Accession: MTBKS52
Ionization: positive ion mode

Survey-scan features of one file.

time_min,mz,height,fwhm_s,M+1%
15.59,600.373,1.2e2,4,55
15.59,617.378,1.0e2,6,-
15.65,937.505,1.4e2,11,-
15.68,571.355,5.7e2,4,33
15.68,531.367,1.5e2,3,-
15.72,578.519,9.6e1,5,-
15.79,395.200,2.7e2,4,23
15.84,564.506,9.2e1,13,-
15.86,711.409,3.7e2,5,52
15.88,580.544,1.0e2,4,-
15.91,737.419,1.1e2,5,61
15.94,813.445,3.9e2,7,53
15.97,284.279,9.3e2,3,-
16.00,250.170,9.2e1,4,-
16.03,367.261,1.1e3,3,-
16.03,368.269,2.9e2,3,22
16.03,349.257,2.8e2,3,25
16.03,389.246,2.2e2,3,23
16.03,619.558,1.0e2,3,-
16.03,310.274,2.1e3,2,-
16.03,311.294,1.3e3,4,20
16.03,293.271,2.3e2,5,-
16.03,620.572,1.1e2,3,47
16.03,222.140,1.0e2,4,-
16.03,566.523,1.0e2,21,-
16.04,901.482,1.0e2,4,54
16.09,580.536,9.5e1,13,59
16.14,620.570,9.3e1,7,-
16.18,337.312,4.6e2,3,-
16.18,319.286,3.7e2,3,27
16.19,290.197,1.3e2,3,-
16.26,633.109,1.2e2,3,-
16.31,336.313,1.3e2,7,33
16.41,610.140,4.5e2,10,60
16.41,624.154,1.0e2,9,-
16.45,101.075,1.5e2,78,-
16.52,324.310,2.0e2,4,-
16.65,391.263,6.1e2,3,28
16.65,414.246,4.6e2,3,17
16.65,804.479,1.9e2,3,-
16.66,803.477,3.8e2,3,46
16.66,149.024,1.6e2,3,12
16.68,393.275,3.6e2,4,23
16.73,594.549,9.1e1,26,-
16.76,608.561,9.2e1,28,-
16.79,536.126,1.5e3,5,55
16.79,541.083,7.7e2,5,53
16.79,550.144,1.3e2,6,57
16.79,544.081,1.0e2,4,49
16.96,957.481,2.5e2,4,52
16.99,675.621,5.0e3,3,53
16.99,228.191,1.9e2,6,22
17.00,338.282,2.7e3,3,-
17.00,338.858,2.0e3,4,-
17.00,340.361,1.4e3,3,-
17.00,340.011,1.1e3,2,9
17.00,321.297,8.7e2,4,32
17.00,339.864,8.0e2,3,-
17.00,340.763,7.9e2,3,-
17.00,339.634,6.6e2,4,-
17.00,406.301,6.1e2,4,28
17.00,341.283,4.3e2,3,-
17.00,340.151,4.0e2,3,-
17.00,341.142,3.9e2,3,-
17.00,340.909,3.8e2,2,-
17.00,340.256,3.7e2,3,-
17.00,954.532,3.0e2,7,65
17.00,338.990,2.7e2,3,-
17.00,339.777,2.5e2,4,-
17.00,339.496,2.3e2,4,-
17.00,266.162,2.3e2,5,-
17.00,360.306,2.0e2,5,-
17.00,407.303,1.9e2,5,-
17.00,697.605,1.9e2,3,55
17.01,338.755,1.6e3,3,-
17.01,228.188,2.2e2,6,-
17.01,340.515,2.0e2,4,-
17.01,303.291,1.3e2,4,29
17.01,341.519,1.3e2,4,-
17.01,374.281,1.1e2,4,-
17.01,959.485,1.8e3,8,55
17.02,312.312,4.8e2,4,23
17.02,250.169,4.3e2,6,17
17.02,955.525,1.9e2,5,-
17.04,1027.463,1.1e2,11,68
17.06,893.404,1.4e2,11,-
17.07,933.435,2.0e2,10,59
17.07,893.415,1.3e2,7,58
17.07,853.386,1.2e2,10,44
17.08,578.525,9.3e1,8,-
17.10,419.291,1.9e2,13,-
17.10,663.409,1.5e2,6,58
17.10,594.556,9.5e1,6,-
17.10,442.279,9.5e1,6,-
17.10,694.445,9.2e1,4,-
17.12,750.463,5.2e2,6,52
17.12,685.382,4.3e2,7,44
17.12,764.477,3.6e2,6,46
17.12,708.458,1.6e2,6,57
17.12,763.459,2.1e2,6,-
